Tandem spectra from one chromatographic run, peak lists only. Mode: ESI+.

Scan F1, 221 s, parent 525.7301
-----
104.0567,"18"
120.0839,"18"
129.1062,"41"
130.0649,"34"
159.0940,"42"
169.0762,"15"
240.1350,"33"
243.1716,"17"
245.0774,"21"
256.1039,"20"
260.1981,"30"
261.0891,"21"
273.1328,"100"
284.1045,"17"
301.1277,"23"
517.2147,"17"
517.7117,"24"
525.7244,"18"
-----

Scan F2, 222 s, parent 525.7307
-----
104.0564,"38"
120.0838,"35"
129.1051,"45"
130.0681,"42"
159.0944,"31"
169.0764,"28"
187.1115,"35"
199.0831,"30"
201.1262,"49"
240.1337,"26"
256.1077,"25"
260.1932,"27"
273.1325,"100"
274.1375,"22"
277.1152,"26"
301.1254,"23"
362.1039,"25"
525.7327,"33"
-----

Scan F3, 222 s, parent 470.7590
-----
86.1009,"20"
120.0838,"100"
129.1019,"14"
136.0807,"14"
155.0819,"11"
199.1050,"9"
200.1380,"11"
207.1131,"13"
215.1382,"13"
233.1645,"96"
245.1897,"12"
248.1580,"22"
259.1125,"12"
282.1570,"9"
359.1888,"11"
428.2477,"10"
446.2584,"84"
447.2637,"14"
-----

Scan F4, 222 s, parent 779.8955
-----
116.0691,"5"
129.1063,"4"
134.0835,"4"
279.1306,"6"
293.1124,"4"
495.2421,"4"
504.2405,"4"
560.8167,"4"
562.3188,"4"
619.8002,"4"
661.8315,"6"
705.2011,"4"
772.8879,"4"
776.3521,"5"
777.3560,"5"
777.3934,"5"
777.9023,"5"
779.8938,"100"
-----

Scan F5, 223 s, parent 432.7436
-----
120.0849,"22"
129.1047,"100"
157.0621,"55"
175.0743,"29"
188.0738,"17"
201.1220,"19"
203.0661,"28"
215.1211,"13"
226.1197,"17"
242.1871,"47"
256.1690,"13"
260.0903,"43"
272.1252,"15"
274.1208,"13"
313.1540,"25"
341.2501,"18"
393.2504,"23"
430.2453,"14"
-----

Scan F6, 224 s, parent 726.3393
-----
86.1011,"2"
129.1047,"11"
166.0904,"3"
185.1650,"3"
213.1597,"2"
240.1359,"2"
258.1430,"2"
263.1387,"2"
294.1791,"3"
355.1637,"2"
423.2229,"3"
429.1885,"2"
558.2413,"2"
604.3167,"2"
698.2805,"6"
723.3760,"3"
724.3657,"4"
726.3354,"100"
-----

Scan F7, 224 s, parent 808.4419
-----
358.1535,"4"
421.1836,"4"
442.3284,"4"
467.2252,"4"
492.2509,"4"
541.3209,"4"
542.3010,"6"
667.2814,"4"
686.3632,"6"
763.3466,"4"
771.5101,"4"
783.3425,"4"
788.2716,"4"
799.9614,"4"
805.3700,"6"
806.4109,"8"
806.5769,"4"
808.4381,"100"
-----

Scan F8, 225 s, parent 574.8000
-----
117.0696,"9"
120.0840,"13"
157.0962,"12"
166.0884,"23"
224.1020,"14"
279.1718,"28"
363.6884,"11"
406.2346,"20"
420.2299,"16"
435.7256,"10"
478.2641,"12"
478.7612,"14"
492.2657,"17"
502.7719,"100"
503.2744,"49"
503.7732,"14"
565.7856,"8"
574.8015,"20"
-----

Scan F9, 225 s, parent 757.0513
-----
136.0784,"11"
185.1646,"74"
213.1609,"61"
300.1890,"38"
386.2346,"12"
446.2039,"14"
487.1923,"11"
558.2803,"11"
686.3430,"20"
724.3735,"13"
750.7159,"15"
751.0525,"25"
751.3856,"23"
751.7119,"11"
754.3505,"11"
754.4066,"12"
755.3988,"22"
757.0558,"100"
-----

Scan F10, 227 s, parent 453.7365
-----
120.0842,"75"
129.1047,"22"
143.0447,"20"
173.1294,"23"
184.0724,"42"
185.0559,"40"
199.1791,"20"
201.1278,"28"
202.0821,"55"
227.1739,"28"
230.0788,"100"
280.1289,"22"
281.1154,"20"
288.2091,"36"
379.1915,"21"
386.1635,"25"
417.2421,"43"
451.2274,"85"
-----

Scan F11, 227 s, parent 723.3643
-----
129.1040,"49"
185.1659,"100"
186.1718,"20"
213.1611,"46"
226.1180,"12"
229.1563,"17"
243.1397,"12"
244.1292,"15"
258.1421,"16"
294.1801,"17"
300.1898,"22"
316.1099,"13"
373.1708,"15"
629.3324,"13"
717.0215,"17"
717.3561,"32"
717.6906,"13"
723.3672,"64"
-----

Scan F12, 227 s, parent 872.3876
-----
86.0974,"13"
415.2494,"39"
416.2745,"8"
502.2768,"14"
643.2589,"11"
670.2651,"8"
704.7820,"8"
769.3641,"9"
797.8610,"12"
798.3417,"18"
869.1252,"8"
869.3848,"12"
869.6224,"24"
869.8909,"18"
870.1199,"12"
870.4401,"12"
870.4816,"9"
872.3880,"100"
-----

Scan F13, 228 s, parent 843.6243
-----
226.1279,"4"
286.1752,"4"
364.1982,"4"
391.1653,"3"
564.6045,"4"
697.6748,"4"
740.1023,"4"
753.8560,"4"
767.9016,"4"
775.8071,"3"
827.4420,"5"
837.4418,"4"
840.0860,"6"
840.1787,"4"
840.9405,"4"
841.3734,"5"
841.4908,"6"
843.6290,"100"
-----

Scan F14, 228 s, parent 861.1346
-----
327.1658,"4"
449.2218,"4"
465.1982,"5"
488.1632,"4"
560.3062,"7"
631.3371,"5"
684.3387,"5"
745.0157,"5"
755.3258,"4"
770.4281,"4"
807.8714,"4"
810.2697,"5"
818.3969,"4"
845.3682,"5"
858.4730,"8"
859.0597,"4"
859.4323,"5"
861.1371,"100"
-----

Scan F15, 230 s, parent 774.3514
-----
227.1016,"12"
231.0618,"20"
273.0714,"12"
326.1714,"21"
370.0797,"11"
388.0981,"100"
389.0944,"12"
425.2392,"12"
473.1862,"34"
474.1942,"14"
501.1796,"73"
502.1811,"27"
542.3192,"17"
543.3269,"11"
572.2190,"74"
573.2188,"18"
643.2563,"19"
771.4966,"17"
-----

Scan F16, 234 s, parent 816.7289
-----
244.1290,"100"
245.1358,"21"
389.1765,"26"
390.1829,"13"
392.2197,"12"
429.7227,"11"
538.2289,"12"
554.2974,"13"
559.2812,"13"
614.2817,"20"
615.2911,"19"
657.3105,"13"
728.3563,"11"
812.4603,"28"
813.3862,"21"
813.4620,"30"
814.4022,"26"
814.4589,"20"
-----

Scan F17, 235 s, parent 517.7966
-----
84.0853,"15"
120.0827,"46"
121.0841,"11"
129.1055,"15"
155.0811,"15"
173.1302,"100"
201.0883,"88"
201.1264,"30"
205.0950,"16"
215.1404,"16"
219.0981,"18"
229.1146,"10"
279.1675,"14"
341.2144,"10"
361.2240,"14"
370.2394,"15"
389.2124,"9"
499.3290,"10"
-----

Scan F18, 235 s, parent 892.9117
-----
244.1280,"17"
245.1357,"18"
245.1877,"27"
429.2684,"100"
430.2689,"36"
516.2997,"62"
517.3063,"22"
582.2481,"24"
697.2765,"28"
796.3527,"56"
797.3506,"22"
818.8643,"27"
827.8684,"24"
843.1072,"17"
843.6166,"19"
857.4116,"17"
884.4075,"17"
892.9085,"30"
-----

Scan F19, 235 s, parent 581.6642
-----
120.0833,"21"
129.1039,"43"
132.1042,"22"
169.1326,"14"
199.1794,"23"
227.1807,"12"
233.1502,"35"
234.1543,"12"
243.1444,"12"
386.1813,"12"
491.7166,"12"
528.2922,"12"
528.9664,"12"
543.6302,"14"
556.7842,"18"
557.7985,"17"
576.3188,"11"
581.6659,"100"
-----

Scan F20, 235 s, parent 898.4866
-----
132.1040,"7"
244.1289,"8"
294.1810,"8"
339.1657,"9"
389.1746,"7"
438.2337,"14"
582.2492,"7"
636.2905,"9"
654.3058,"18"
655.3049,"9"
697.2664,"8"
754.4409,"16"
767.3871,"28"
768.3928,"10"
796.3477,"8"
844.6101,"7"
873.1300,"8"
898.4838,"100"
-----

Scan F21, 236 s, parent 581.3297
-----
86.0998,"12"
102.0570,"14"
104.0556,"12"
129.1059,"13"
186.1238,"24"
199.1817,"13"
201.1393,"12"
226.1169,"17"
233.1516,"29"
263.1408,"17"
353.1862,"15"
398.2751,"20"
492.2350,"15"
517.3433,"18"
523.0270,"20"
528.6302,"15"
556.7864,"22"
581.3317,"100"
-----

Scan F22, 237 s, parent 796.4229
-----
136.0848,"9"
229.1562,"100"
230.1598,"17"
263.1389,"63"
323.1669,"9"
357.2030,"9"
402.1708,"9"
407.1916,"12"
408.1866,"12"
455.1753,"11"
474.2451,"27"
559.2371,"10"
585.3020,"26"
665.3580,"12"
758.0654,"9"
793.4054,"13"
794.3945,"11"
796.4221,"67"
-----

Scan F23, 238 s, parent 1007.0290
-----
203.0999,"7"
244.1291,"11"
283.1910,"6"
389.1689,"7"
493.1059,"6"
698.8541,"7"
706.8831,"7"
740.9092,"7"
750.3995,"7"
787.2891,"6"
840.4139,"9"
843.6472,"7"
861.3871,"6"
883.3853,"6"
1003.9851,"7"
1004.5247,"12"
1005.5135,"11"
1007.0351,"100"
-----

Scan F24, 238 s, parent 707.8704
-----
177.0872,"31"
231.1701,"23"
280.1687,"20"
415.2565,"100"
416.2575,"25"
430.1599,"28"
434.1874,"18"
500.7550,"20"
562.3158,"37"
583.7815,"35"
584.2819,"19"
592.7842,"22"
640.3242,"47"
649.3356,"21"
649.8438,"21"
658.3282,"18"
698.8656,"19"
707.8636,"47"
-----

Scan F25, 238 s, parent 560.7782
-----
86.0997,"24"
129.1064,"30"
132.1040,"40"
201.1246,"27"
223.1077,"81"
231.1654,"15"
251.1040,"57"
278.1193,"13"
287.1391,"22"
302.1294,"20"
332.1615,"16"
380.1475,"100"
381.1447,"20"
398.1648,"66"
433.2175,"13"
493.2288,"29"
497.2448,"17"
537.2269,"14"
-----

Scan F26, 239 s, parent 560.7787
-----
86.1006,"14"
132.1040,"37"
213.0851,"10"
215.1422,"12"
223.1077,"100"
231.1704,"26"
251.1028,"69"
252.1077,"10"
270.1061,"16"
287.1342,"35"
370.1721,"12"
380.1446,"88"
381.1493,"14"
398.1662,"87"
399.1692,"17"
493.2319,"23"
497.2357,"27"
511.2544,"11"
-----

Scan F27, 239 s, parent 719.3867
-----
141.1012,"8"
169.0952,"7"
215.1413,"9"
229.1553,"9"
263.1408,"7"
279.1345,"13"
286.1761,"100"
287.1748,"8"
343.1607,"10"
387.2226,"9"
428.2462,"6"
512.2805,"7"
567.7999,"7"
577.2957,"9"
607.3506,"10"
655.2852,"6"
716.3747,"13"
719.3840,"32"
-----

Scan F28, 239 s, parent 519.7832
-----
120.0826,"91"
121.0870,"35"
129.1023,"27"
132.1031,"54"
197.1298,"21"
213.0910,"30"
215.1393,"48"
233.1715,"19"
235.1220,"53"
236.1250,"19"
241.0836,"32"
243.1361,"20"
259.0969,"23"
279.1682,"100"
388.1378,"18"
398.1667,"31"
459.2343,"21"
477.2478,"25"
-----

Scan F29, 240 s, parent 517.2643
-----
84.0484,"17"
86.0984,"35"
120.0829,"95"
132.1047,"100"
199.1089,"19"
213.0840,"17"
215.1390,"60"
216.1449,"18"
235.1230,"17"
241.0876,"33"
259.2021,"17"
279.1675,"97"
287.1311,"19"
293.1151,"54"
360.1562,"23"
389.1673,"18"
398.1698,"46"
459.2330,"21"
-----

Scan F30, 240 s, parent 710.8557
-----
231.1696,"37"
280.1676,"17"
298.1758,"17"
415.2551,"100"
416.2542,"26"
500.7408,"17"
562.3242,"21"
583.7802,"30"
584.2792,"16"
593.2867,"18"
640.3287,"34"
640.8238,"27"
641.3221,"24"
649.3218,"18"
649.8321,"26"
707.8672,"78"
708.3654,"56"
708.8720,"28"
-----

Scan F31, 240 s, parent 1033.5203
-----
216.1368,"4"
286.1548,"5"
469.2445,"6"
497.2346,"6"
628.3279,"43"
629.3416,"14"
741.4142,"13"
761.2620,"4"
803.3533,"17"
805.3803,"5"
842.8974,"4"
861.4529,"5"
871.9005,"5"
902.4234,"13"
903.4268,"9"
904.4549,"4"
994.9821,"4"
1033.5198,"100"
-----

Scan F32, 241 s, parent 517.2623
-----
86.1007,"49"
120.0827,"44"
132.1034,"46"
197.1305,"23"
213.0872,"26"
215.1396,"100"
225.1280,"20"
231.1694,"28"
235.1183,"45"
243.1310,"29"
270.1064,"19"
287.1382,"29"
293.1121,"48"
398.1725,"96"
406.1967,"21"
431.2404,"24"
440.2346,"24"
459.2341,"41"
-----

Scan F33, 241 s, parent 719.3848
-----
215.1437,"19"
216.1488,"18"
263.1378,"100"
264.1437,"25"
286.1762,"91"
344.1372,"20"
365.1872,"15"
437.2379,"22"
457.2318,"31"
536.7717,"18"
553.2896,"16"
560.2775,"16"
608.3482,"25"
653.7546,"16"
672.8908,"18"
683.9413,"19"
716.3834,"18"
717.3568,"24"
-----

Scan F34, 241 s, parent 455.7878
-----
86.0995,"26"
114.0566,"14"
120.0839,"19"
132.1041,"28"
155.0812,"16"
185.0554,"19"
201.1252,"16"
227.1777,"13"
229.1564,"22"
230.0791,"100"
255.1361,"12"
272.1642,"22"
276.1265,"15"
281.1147,"23"
298.1304,"13"
343.1591,"47"
371.2255,"15"
386.6907,"12"
-----

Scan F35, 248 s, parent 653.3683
-----
166.0854,"18"
173.0602,"16"
185.1317,"17"
188.0700,"14"
211.1494,"14"
215.1373,"21"
221.0910,"14"
230.0805,"38"
263.1407,"14"
342.1144,"14"
349.1517,"67"
359.1375,"15"
377.1469,"100"
490.2242,"32"
491.2460,"13"
572.2134,"15"
631.8450,"12"
651.3498,"14"
-----

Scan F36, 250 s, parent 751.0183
-----
120.0872,"12"
130.0710,"13"
136.0760,"14"
263.1385,"11"
483.2327,"13"
487.2668,"12"
591.4208,"12"
593.4608,"12"
672.3149,"11"
672.8167,"21"
694.3454,"11"
715.0554,"16"
718.7524,"11"
746.3974,"11"
748.9092,"12"
749.4319,"15"
749.5167,"100"
751.0195,"24"
-----

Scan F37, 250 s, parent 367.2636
-----
83.0532,"32"
88.0895,"4"
98.1022,"15"
116.0752,"9"
116.1109,"31"
120.0841,"16"
143.1281,"6"
151.1135,"5"
158.1198,"100"
158.1528,"10"
159.1215,"9"
170.1564,"16"
171.1141,"11"
171.1619,"5"
185.0919,"11"
217.1323,"5"
245.1338,"4"
286.1445,"4"
-----

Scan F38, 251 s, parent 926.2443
-----
244.1289,"8"
318.1427,"9"
342.1871,"7"
415.2288,"12"
438.2295,"7"
439.2328,"6"
458.2435,"9"
472.2689,"6"
523.7814,"6"
535.2833,"7"
632.3365,"42"
633.3427,"17"
779.4066,"20"
780.4323,"10"
922.0063,"100"
922.0994,"6"
923.0167,"52"
924.0168,"11"
-----

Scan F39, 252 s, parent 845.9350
-----
415.2572,"26"
416.2619,"22"
468.2150,"10"
529.2902,"11"
562.3198,"24"
712.4008,"13"
752.6021,"11"
777.9117,"11"
787.3869,"25"
813.2207,"11"
841.7116,"11"
843.1201,"41"
843.3752,"100"
843.6290,"94"
843.8807,"49"
844.1187,"65"
844.3806,"18"
845.9265,"48"
-----

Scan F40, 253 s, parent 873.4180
-----
185.1347,"5"
231.1714,"7"
256.1656,"7"
279.1288,"5"
388.0979,"26"
389.1028,"7"
473.1880,"16"
501.1799,"59"
502.1823,"20"
572.2202,"100"
573.2231,"19"
574.2294,"5"
643.2548,"77"
644.2581,"15"
645.2687,"7"
756.3320,"18"
757.3362,"9"
871.8762,"5"
-----

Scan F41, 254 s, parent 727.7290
-----
86.1006,"5"
187.1442,"100"
188.1461,"8"
212.1022,"9"
215.1400,"37"
263.1430,"6"
330.1667,"12"
377.1406,"9"
387.1979,"6"
432.1862,"5"
563.2891,"5"
592.2759,"8"
644.6124,"6"
658.3811,"6"
704.3580,"8"
722.3946,"7"
725.8448,"5"
727.7290,"28"
-----

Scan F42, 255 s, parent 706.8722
-----
166.0864,"12"
240.0947,"19"
258.1103,"25"
265.1522,"17"
329.1810,"9"
357.1769,"30"
393.2490,"18"
428.2160,"33"
429.2145,"22"
527.2762,"20"
528.2866,"12"
563.8066,"10"
564.3174,"10"
600.3455,"8"
613.3430,"17"
613.8487,"20"
695.8935,"7"
706.8705,"100"
-----

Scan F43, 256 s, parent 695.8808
-----
120.0826,"26"
129.1040,"19"
166.0886,"15"
240.0992,"32"
258.1094,"83"
259.1115,"15"
265.1557,"23"
329.1815,"31"
357.1761,"100"
358.1827,"14"
359.1553,"13"
393.2489,"32"
428.2133,"49"
429.2190,"21"
472.2382,"14"
506.3334,"21"
527.2826,"52"
614.3152,"20"
-----

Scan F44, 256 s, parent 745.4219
-----
202.0836,"15"
245.1848,"23"
272.1756,"95"
287.1767,"20"
297.1548,"41"
300.1710,"47"
315.1644,"41"
369.1941,"15"
400.2565,"20"
414.2162,"18"
446.2609,"21"
473.2601,"15"
483.2302,"25"
501.2443,"44"
586.3318,"22"
596.3210,"28"
614.3264,"32"
745.4171,"100"
-----

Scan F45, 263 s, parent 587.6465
-----
86.0999,"30"
136.0749,"20"
169.0968,"29"
197.0923,"39"
201.1249,"36"
214.1186,"66"
230.0761,"36"
329.1447,"100"
330.1495,"35"
342.2243,"19"
397.2048,"60"
402.7121,"19"
473.2486,"27"
517.3137,"38"
518.3042,"29"
522.3046,"28"
530.2840,"19"
587.6442,"62"
-----

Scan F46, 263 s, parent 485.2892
-----
169.0961,"17"
197.1254,"27"
199.1794,"34"
201.1209,"23"
260.1353,"15"
316.1699,"17"
349.1498,"24"
357.6523,"14"
363.1460,"23"
363.6613,"14"
372.1584,"33"
372.6561,"15"
406.1949,"15"
410.1843,"17"
413.6889,"30"
414.1896,"26"
428.7010,"100"
429.1931,"44"
-----

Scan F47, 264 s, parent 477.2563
-----
120.0827,"22"
132.0850,"11"
159.0954,"44"
159.1132,"100"
170.0600,"16"
187.1106,"16"
272.1942,"10"
273.2009,"10"
297.1570,"18"
341.1559,"19"
355.1626,"10"
373.1917,"11"
375.6958,"10"
398.2100,"10"
398.2987,"10"
407.1216,"10"
435.1792,"10"
468.2411,"34"
-----

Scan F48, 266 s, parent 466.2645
-----
86.0994,"11"
132.1036,"23"
155.1192,"9"
159.0934,"100"
159.1121,"44"
184.0750,"11"
187.0915,"18"
201.1285,"9"
227.1550,"10"
245.1904,"9"
272.1773,"30"
273.1828,"11"
287.1629,"9"
297.1577,"18"
300.1730,"9"
373.1847,"50"
374.1923,"14"
400.2566,"10"
-----

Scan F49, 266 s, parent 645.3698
-----
88.0503,"8"
120.0790,"9"
132.1044,"9"
133.0952,"8"
136.0794,"10"
229.1555,"49"
233.1667,"11"
263.1705,"10"
342.2249,"8"
443.2618,"9"
465.7521,"9"
467.4340,"8"
517.2966,"9"
520.6440,"8"
523.2726,"11"
531.2975,"12"
580.8292,"10"
645.3694,"100"
-----

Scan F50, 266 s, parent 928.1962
-----
373.1824,"31"
415.2231,"20"
486.2714,"98"
559.3406,"42"
559.3989,"20"
600.3088,"40"
669.3273,"30"
670.3343,"21"
687.3418,"59"
745.4092,"43"
782.4225,"81"
783.4423,"45"
800.4301,"80"
801.4278,"35"
924.0099,"27"
925.1083,"20"
925.4481,"32"
928.2037,"100"
-----

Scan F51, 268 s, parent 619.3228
-----
96.0737,"33"
110.0723,"31"
130.0679,"47"
185.1589,"29"
188.0728,"32"
201.1260,"40"
207.1170,"58"
226.1234,"44"
261.0983,"29"
292.1710,"47"
302.1494,"100"
338.1484,"34"
440.1894,"28"
521.8076,"30"
540.0037,"53"
544.2852,"32"
575.2920,"28"
580.2427,"33"
-----

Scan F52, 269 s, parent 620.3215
-----
86.0957,"18"
116.1195,"19"
120.0827,"20"
133.0928,"20"
171.1115,"25"
207.1128,"100"
235.1083,"54"
286.1913,"19"
288.2071,"19"
416.0200,"22"
417.2637,"26"
518.2201,"17"
535.7161,"19"
564.3028,"27"
570.7737,"22"
580.5919,"17"
618.3362,"23"
620.3179,"40"
-----

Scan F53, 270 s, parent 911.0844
-----
142.1291,"10"
187.1453,"12"
217.1440,"7"
229.1143,"9"
229.1547,"8"
276.1323,"11"
304.2132,"8"
550.6656,"8"
731.3765,"8"
816.8445,"10"
844.8484,"9"
866.8336,"9"
905.4039,"9"
908.4971,"11"
908.8060,"8"
908.9847,"9"
909.4193,"9"
911.0857,"100"
-----

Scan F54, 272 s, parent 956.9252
-----
217.1155,"15"
533.3022,"9"
541.8887,"11"
607.3087,"13"
650.9355,"13"
653.6494,"10"
662.8356,"9"
663.3729,"9"
767.8538,"11"
780.4112,"11"
817.4254,"10"
818.0927,"10"
833.4416,"10"
866.6222,"9"
895.9360,"11"
901.6536,"10"
921.4018,"9"
956.9227,"100"
-----

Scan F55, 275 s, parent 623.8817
-----
129.1049,"6"
132.1062,"10"
180.0966,"4"
185.0926,"6"
187.0619,"5"
187.1164,"4"
187.1500,"7"
201.1356,"4"
215.1403,"9"
277.1191,"6"
343.1396,"4"
395.2495,"4"
415.9728,"5"
549.2822,"6"
561.5843,"4"
568.0280,"4"
579.0728,"4"
622.0277,"100"
-----

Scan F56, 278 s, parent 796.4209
-----
184.0779,"10"
243.1375,"11"
244.1459,"15"
346.1250,"38"
346.1699,"16"
435.2700,"25"
459.2089,"26"
572.2842,"19"
657.3354,"26"
657.8289,"22"
678.2299,"10"
691.3641,"11"
694.3919,"10"
700.3741,"14"
714.3851,"21"
787.8971,"14"
794.4174,"12"
796.4169,"100"
-----

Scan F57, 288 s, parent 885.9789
-----
229.1552,"100"
229.2223,"10"
230.1591,"15"
492.2464,"9"
495.4252,"9"
530.2899,"31"
633.4648,"9"
638.4005,"11"
660.9882,"9"
707.3037,"10"
714.3104,"12"
723.5065,"9"
756.3919,"10"
777.9383,"10"
811.5543,"10"
813.4133,"37"
814.4161,"22"
885.9865,"16"
-----

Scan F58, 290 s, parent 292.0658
-----
123.0018,"6"
128.0643,"9"
129.0720,"15"
158.9777,"100"
159.9812,"8"
160.9758,"56"
162.0236,"5"
205.0984,"5"
-----

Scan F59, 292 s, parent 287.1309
-----
165.0725,"71"
166.0793,"100"
167.0811,"15"
199.0345,"4"
201.0469,"45"
202.0547,"7"
203.0471,"9"
-----

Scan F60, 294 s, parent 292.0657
-----
123.0027,"4"
128.0638,"7"
129.0722,"13"
158.9782,"100"
159.9808,"6"
160.9752,"54"
205.1020,"3"
-----

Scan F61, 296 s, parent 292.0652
-----
123.0016,"6"
128.0638,"10"
129.0720,"13"
158.9782,"100"
159.9810,"7"
160.9752,"53"
-----

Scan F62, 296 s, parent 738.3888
-----
110.0738,"10"
135.0079,"8"
173.1277,"6"
200.1429,"8"
229.1532,"33"
300.2104,"7"
311.1613,"7"
326.2476,"7"
437.3224,"9"
476.2126,"6"
566.1118,"8"
689.6038,"7"
695.3593,"8"
724.1854,"9"
724.8981,"7"
733.4473,"7"
733.8761,"7"
738.3851,"100"
-----

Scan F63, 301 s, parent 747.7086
-----
104.0549,"51"
184.0740,"12"
246.0939,"47"
305.1671,"11"
315.1074,"19"
333.1213,"51"
435.1682,"28"
462.1830,"12"
480.1829,"12"
579.2514,"12"
703.3738,"21"
704.3726,"11"
741.3586,"10"
741.6803,"13"
742.0302,"34"
742.3679,"22"
742.7048,"13"
747.7100,"100"
-----

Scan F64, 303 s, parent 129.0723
-----
77.0533,"41"
102.0486,"100"
103.0560,"50"
104.0660,"36"
113.0070,"32"
125.0425,"24"
126.0464,"81"
127.0581,"90"
-----

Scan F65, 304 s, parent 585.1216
-----
129.0725,"29"
130.0747,"4"
158.9779,"49"
159.9827,"5"
160.9743,"19"
275.0387,"100"
276.0439,"12"
277.0355,"71"
278.0404,"13"
279.0369,"4"
-----

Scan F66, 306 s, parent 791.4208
-----
130.0701,"10"
184.0711,"15"
199.1136,"9"
213.1619,"17"
214.1659,"10"
341.1986,"12"
352.3112,"11"
409.2552,"11"
500.2625,"10"
506.7884,"8"
540.8023,"9"
548.7020,"9"
603.5223,"15"
605.5527,"100"
606.5510,"49"
607.5508,"11"
713.6333,"12"
738.8864,"8"
-----

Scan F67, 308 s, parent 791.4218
-----
132.1072,"12"
184.0742,"6"
185.1680,"9"
213.1588,"19"
229.0790,"6"
352.2815,"9"
431.2299,"6"
603.5331,"8"
604.5333,"12"
605.5513,"100"
606.5510,"16"
607.5656,"7"
613.9642,"6"
728.3999,"7"
738.3896,"7"
741.2065,"8"
786.6739,"7"
791.4240,"13"
-----

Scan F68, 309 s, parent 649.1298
-----
86.0983,"5"
129.0743,"6"
158.9784,"14"
160.9727,"5"
215.1448,"4"
227.1178,"3"
275.0396,"100"
276.0418,"16"
277.0343,"52"
278.0343,"5"
279.0405,"4"
306.0813,"11"
308.0757,"4"
-----

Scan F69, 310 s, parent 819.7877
-----
169.1336,"19"
203.0682,"15"
300.1183,"23"
304.1722,"15"
435.2530,"22"
491.7924,"19"
557.3174,"100"
558.3246,"26"
624.3160,"13"
628.3553,"63"
629.3613,"18"
636.8533,"19"
738.3811,"32"
749.9615,"15"
752.4304,"42"
752.7750,"24"
756.4171,"57"
819.7761,"54"
-----

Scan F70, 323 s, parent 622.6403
-----
120.0836,"27"
143.0824,"47"
153.0754,"26"
171.0833,"42"
188.1034,"84"
216.1004,"100"
384.2026,"34"
476.9513,"26"
500.8971,"25"
540.0035,"30"
541.2656,"26"
549.9525,"46"
550.2661,"55"
550.5998,"24"
600.9803,"34"
615.6330,"77"
615.9642,"39"
616.6278,"26"
-----

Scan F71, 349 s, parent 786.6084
-----
155.0103,"6"
184.0753,"34"
205.1041,"4"
211.1444,"5"
258.1435,"4"
300.1640,"5"
313.2615,"4"
410.1829,"5"
514.2673,"5"
563.3888,"5"
603.5329,"30"
604.5374,"6"
605.5492,"100"
606.5490,"8"
652.8356,"4"
687.2473,"4"
742.7745,"5"
786.6022,"9"
-----

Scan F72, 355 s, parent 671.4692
-----
129.1036,"83"
169.0963,"6"
186.1239,"100"
187.1285,"8"
211.2053,"10"
268.2251,"8"
281.1971,"7"
299.2067,"8"
404.2448,"6"
435.3359,"14"
453.3399,"19"
538.4374,"8"
548.4120,"21"
549.4145,"5"
566.4236,"36"
567.4305,"9"
654.4529,"6"
671.4647,"51"
-----

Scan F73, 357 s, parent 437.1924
-----
91.0630,"6"
120.0818,"11"
136.0739,"4"
136.9303,"6"
158.9785,"15"
159.9812,"10"
181.1559,"5"
195.9697,"4"
225.9980,"6"
240.0751,"5"
253.1361,"10"
275.0121,"5"
275.0425,"5"
277.0139,"8"
303.1136,"5"
337.1039,"6"
362.9610,"4"
437.1892,"100"
-----

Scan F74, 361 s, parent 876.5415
-----
132.1003,"8"
264.2696,"10"
282.2771,"14"
300.2877,"10"
437.1953,"39"
439.1964,"9"
444.3302,"10"
462.2437,"7"
462.3401,"100"
463.3416,"37"
484.3301,"9"
517.3756,"6"
561.7772,"7"
593.9553,"7"
771.2975,"7"
778.4316,"7"
780.8636,"7"
872.4664,"7"
-----

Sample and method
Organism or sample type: Homo sapiens
MS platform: maXis
Material: sputum
Extract: ethyl acetate and methanol
Clinical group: cystic fibrosis
Method: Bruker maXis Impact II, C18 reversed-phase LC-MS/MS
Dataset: Longitudinal CF Sputum Samples
MassIVE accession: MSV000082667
